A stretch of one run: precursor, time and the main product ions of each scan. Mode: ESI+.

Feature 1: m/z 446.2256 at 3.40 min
top, >50%:
430.9817 386.9617
high, 20-50%:
431.9494 415.9862 412.9315 384.9874 356.9699 342.9548 330.9854 266.9359
mid, 5-20%:
429.0027 426.9831 426.2903 414.8995 414.0410 387.9786 385.9603 371.9857 370.9482 369.0239 358.9996 356.0372 344.9498 341.0458 317.0263 285.9338 269.9405 252.9341 250.9586 250.0887 240.0147 238.9958 224.9017 222.9680 137.0210 135.1189

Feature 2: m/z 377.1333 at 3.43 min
top, >50%:
245.0179
high, 20-50%:
317.0211 246.0193
mid, 5-20%:
360.0760 359.0164 358.0662 344.0048 297.0617 293.1016 287.0478 272.9846 253.2308 252.1657 251.1213 213.2095 197.0003 160.9587
low, <5%:
358.8123 330.9564 305.0842 302.0842 293.9822 179.0993 171.1690

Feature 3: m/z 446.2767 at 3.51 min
top, >50%:
430.1967 428.1317 427.0860 390.3681
high, 20-50%:
434.1811 423.7405 413.0429 403.1248 401.1139 399.0655 388.3032 387.0219 385.0497 378.6566 355.0944 350.7529 340.2965 325.0844 297.0564 286.9280 148.9516
mid, 5-20%:
436.3968 430.9296 426.3034 417.3035 390.0605 370.0842 310.1151 308.1048 307.1826 293.9595 244.1781 215.0467 213.0528 178.0844 149.9905

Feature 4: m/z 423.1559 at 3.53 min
top, >50%:
404.1921
high, 20-50%:
407.9933 406.1713 405.0837 385.1616 378.9683 362.1014 361.1273 323.9905 314.0218
mid, 5-20%:
408.8617 407.1380 403.0345 401.8342 397.3987 391.0929 388.9779 385.9608 379.1803 371.1469 363.7717 360.7622 337.1793 334.0532 311.2668 301.0530 290.0533 271.9908 259.1064 258.1470 253.9594 242.0531 210.1654 203.9906 135.0215 133.1070

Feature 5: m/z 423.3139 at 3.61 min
top, >50%:
405.1145
high, 20-50%:
407.2265 406.0747 404.1698 402.1682 400.6501 397.1435 391.1377 379.1629 377.8975 369.3715 331.8655 305.1411 269.1158 258.0220 255.1156
mid, 5-20%:
393.0221 392.1806 380.1214 377.0306 374.9286 365.2246 364.0530 362.0843 346.0216 338.1648 332.9905 328.0220 325.1156 295.1804 289.1782 264.1470 243.0850 226.9283 214.9906 203.9593

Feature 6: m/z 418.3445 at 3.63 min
top, >50%:
401.2101
high, 20-50%:
286.0700
mid, 5-20%:
402.1913

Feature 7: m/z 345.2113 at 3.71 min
top, >50%:
313.0608
mid, 5-20%:
327.0837 314.0745 169.0642

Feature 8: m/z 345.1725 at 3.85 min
top, >50%:
313.0741 244.0891
high, 20-50%:
327.9613 327.1848 326.1673 314.1593 294.9574
mid, 5-20%:
328.1560 326.8973 325.1897 310.1155 309.2191 309.0238 304.2436 298.8656 298.0213 284.0569 283.0220 280.0532 275.9286 267.0373 251.1157 243.0793 225.0540 210.0530 197.0531 196.0200 192.0844 168.8808 164.1467 163.1781 161.0531 119.0839

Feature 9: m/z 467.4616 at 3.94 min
top, >50%:
448.1854
high, 20-50%:
430.2981 423.1516 422.0961
mid, 5-20%:
452.2430 451.2256 451.0247 450.0143 449.0616 447.2603 446.3966 442.8655 438.9356 434.2015 425.0226 424.2565 415.0258 411.4599 406.9786 405.8656 394.0493 392.0168 379.1189 337.7111 337.0847 313.0534 301.9531 293.8345 282.8658 265.1140 261.0744 260.0220 255.9892 252.9283 245.0445 221.8720

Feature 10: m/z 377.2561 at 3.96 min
top, >50%:
317.0250 245.0207 227.0078
high, 20-50%:
359.0771 358.0933 286.9828
mid, 5-20%:
357.0585 318.1187 315.0350 305.0045 288.0697 282.2438 251.1037 246.0234 243.0172 228.0412 159.0833
low, <5%:
360.0535 341.1554 316.0320

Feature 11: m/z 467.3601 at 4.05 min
top, >50%:
450.1655 449.0767 448.0487
high, 20-50%:
457.3938 456.4594 452.1737 451.1424 448.2564 447.7367 433.0045 430.0053 424.2096 423.0893 418.1197 415.0694 414.0809 413.0843 384.0693 371.9999 369.1153 359.7120 353.1779 350.9058 337.0288 335.1540 334.2231 287.8658 285.0510 284.8041 237.2129 236.8969 226.0820 201.0535 158.0528
mid, 5-20%:
445.3344 336.0067

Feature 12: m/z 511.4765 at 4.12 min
top, >50%:
493.1815 475.9592 467.2217 376.8537 249.1174
high, 20-50%:
503.2728 495.2158 492.1354 485.1469 468.1814 451.1632 450.2152 433.8343 433.2092 414.8629 405.1480 379.8903 377.1064 361.0529 333.1780 332.1484 318.1312 284.9689 277.0984 273.0843 270.1487 254.8970 250.0528
mid, 5-20%:
477.9280 414.0530 381.9314 371.9939 303.0844 220.9906 215.1154 204.9281

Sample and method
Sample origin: Fungi
Instrument: amaZon X
Preparation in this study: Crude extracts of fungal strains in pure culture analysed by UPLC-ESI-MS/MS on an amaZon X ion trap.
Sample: material: crude extract of pure fungal culture; method: UPLC-ESI-MS/MS, amaZon X; setting: root endosphere isolate
Dataset: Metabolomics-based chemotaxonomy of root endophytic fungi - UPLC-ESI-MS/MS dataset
